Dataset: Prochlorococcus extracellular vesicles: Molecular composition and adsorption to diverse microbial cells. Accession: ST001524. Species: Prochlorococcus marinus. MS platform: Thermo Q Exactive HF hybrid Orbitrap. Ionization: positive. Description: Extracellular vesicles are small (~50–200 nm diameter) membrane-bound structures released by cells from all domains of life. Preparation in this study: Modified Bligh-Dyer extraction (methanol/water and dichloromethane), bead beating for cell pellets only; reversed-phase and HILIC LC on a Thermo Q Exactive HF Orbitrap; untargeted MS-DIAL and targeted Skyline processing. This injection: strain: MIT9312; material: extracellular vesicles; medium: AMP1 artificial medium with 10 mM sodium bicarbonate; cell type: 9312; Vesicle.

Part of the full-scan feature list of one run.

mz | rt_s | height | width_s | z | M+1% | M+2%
97.040 | 1375 | 1.4e5 | 315 | - | - | -
736.722 | 1375 | 6.8e4 | 40 | - | - | -
100.059 | 1375 | 4.1e4 | 40 | - | - | -
257.930 | 1376 | 3.9e4 | 41 | - | - | -
383.894 | 1377 | 6.4e4 | 38 | - | - | -
698.753 | 1377 | 5.8e4 | 9 | - | - | -
154.990 | 1378 | 1.0e5 | 198 | - | - | -
518.787 | 1378 | 4.0e4 | 22 | - | - | -
502.809 | 1379 | 1.0e5 | 38 | - | - | -
299.950 | 1379 | 5.7e4 | 51 | - | - | -
486.876 | 1379 | 4.2e4 | 28 | - | - | -
404.835 | 1380 | 1.5e5 | 38 | - | - | -
524.792 | 1380 | 1.1e5 | 28 | - | - | -
384.928 | 1380 | 4.9e4 | 39 | - | - | -
862.690 | 1380 | 4.5e4 | 18 | - | - | -
234.957 | 1380 | 4.0e4 | 31 | - | - | -
157.109 | 1380 | 4.0e4 | 12 | - | - | -
91.051 | 1382 | 8.4e4 | 99 | - | - | -
546.775 | 1382 | 6.8e4 | 26 | - | - | -
423.880 | 1382 | 5.2e4 | 39 | - | - | -
382.866 | 1384 | 5.8e5 | 41 | - | - | -
303.921 | 1384 | 4.9e5 | 45 | 1 | 16 | 15
244.000 | 1384 | 1.7e5 | 49 | - | - | -
480.844 | 1384 | 1.2e5 | 35 | - | - | -
644.763 | 1384 | 6.0e4 | 6 | - | - | -
201.973 | 1385 | 5.3e5 | 47 | 1 | 13 | 18
217.951 | 1385 | 3.6e5 | 47 | - | - | -
502.826 | 1385 | 1.5e5 | 31 | - | - | -
426.817 | 1385 | 1.2e5 | 26 | - | - | -
622.782 | 1385 | 1.0e5 | 33 | - | - | -
742.736 | 1385 | 7.5e4 | 31 | - | - | -
666.733 | 1385 | 6.3e4 | 15 | - | - | -
466.811 | 1385 | 5.9e4 | 15 | - | - | -
281.946 | 1385 | 5.0e4 | 26 | - | - | -
165.064 | 1386 | 9.8e4 | 12 | - | - | -
568.758 | 1386 | 6.0e4 | 7 | - | - | -
258.977 | 1386 | 1.4e5 | 47 | - | - | -
524.807 | 1386 | 8.3e4 | 11 | - | - | -
341.881 | 1386 | 7.3e4 | 35 | - | - | -
488.792 | 1386 | 6.3e4 | 10 | - | - | -
764.715 | 1386 | 5.3e4 | 26 | - | - | -
590.739 | 1386 | 5.3e4 | 7 | - | - | -
638.750 | 1386 | 5.1e4 | 32 | - | - | -
244.997 | 1387 | 1.6e5 | 46 | - | - | -
302.887 | 1387 | 1.1e5 | 27 | - | - | -
660.730 | 1387 | 5.5e4 | 8 | - | - | -
608.790 | 1387 | 5.1e4 | 7 | - | - | -
182.928 | 1387 | 4.7e4 | 5 | - | - | -
195.974 | 1387 | 3.9e4 | 29 | - | - | -
240.925 | 1388 | 5.3e5 | 44 | - | - | -
325.903 | 1388 | 2.5e5 | 36 | - | - | -
180.904 | 1388 | 2.3e5 | 40 | - | - | -
219.989 | 1388 | 1.3e5 | 12 | - | - | -
221.023 | 1388 | 1.2e5 | 38 | - | - | -
126.078 | 1388 | 9.3e4 | 118 | - | - | -
510.812 | 1388 | 7.0e4 | 7 | - | - | -
244.896 | 1388 | 6.2e4 | 37 | - | - | -
96.958 | 1388 | 5.6e4 | 31 | - | - | -
219.983 | 1388 | 5.0e4 | 16 | - | - | -
239.932 | 1389 | 3.2e5 | 11 | - | - | -
324.869 | 1389 | 3.0e5 | 15 | - | - | -
488.830 | 1389 | 8.4e4 | 8 | - | - | -
452.815 | 1389 | 6.1e4 | 5 | - | - | -
346.889 | 1390 | 4.6e5 | 11 | - | - | -
364.862 | 1390 | 2.4e5 | 12 | - | - | -
179.010 | 1390 | 2.2e5 | 18 | - | - | -
238.898 | 1390 | 2.0e5 | 10 | - | - | -
163.996 | 1390 | 2.0e5 | 13 | - | - | -
165.030 | 1390 | 1.9e5 | 20 | - | - | -
426.830 | 1390 | 1.8e5 | 10 | - | - | -
448.812 | 1390 | 1.4e5 | 9 | - | - | -
250.916 | 1390 | 1.1e5 | 7 | - | - | -
251.950 | 1390 | 1.0e5 | 7 | - | - | -
150.001 | 1390 | 8.8e4 | 8 | - | - | -
241.965 | 1390 | 8.0e4 | 14 | - | - | -
202.886 | 1390 | 7.2e4 | 8 | - | - | -
714.753 | 1390 | 5.5e4 | 7 | - | - | -
191.028 | 1390 | 5.1e4 | 22 | - | - | -
404.848 | 1391 | 3.0e5 | 11 | - | - | -
386.843 | 1391 | 1.5e5 | 11 | - | - | -
242.879 | 1391 | 1.3e5 | 7 | - | - | -
220.897 | 1391 | 1.3e5 | 7 | - | - | -
330.882 | 1391 | 1.1e5 | 9 | - | - | -
218.955 | 1391 | 7.6e4 | 6 | - | - | -
279.925 | 1391 | 7.1e4 | 8 | - | - | -
537.166 | 1391 | 6.8e4 | 78 | - | - | -
229.968 | 1391 | 6.3e4 | 7 | - | - | -
470.794 | 1391 | 5.6e4 | 6 | - | - | -
142.123 | 1391 | 4.7e4 | 70 | - | - | -
136.950 | 1392 | 3.0e5 | 15 | - | - | -
260.880 | 1392 | 2.5e5 | 9 | - | - | -
177.976 | 1392 | 2.3e5 | 14 | - | - | -
86.061 | 1392 | 2.0e5 | 776 | - | - | -
134.071 | 1392 | 1.7e5 | 632 | - | - | -
163.000 | 1392 | 1.7e5 | 12 | - | - | -
124.938 | 1392 | 1.4e5 | 13 | - | - | -
288.860 | 1392 | 1.4e5 | 12 | - | - | -
165.964 | 1392 | 1.3e5 | 9 | - | - | -
263.947 | 1392 | 1.2e5 | 9 | - | - | -
144.952 | 1392 | 1.1e5 | 8 | - | - | -
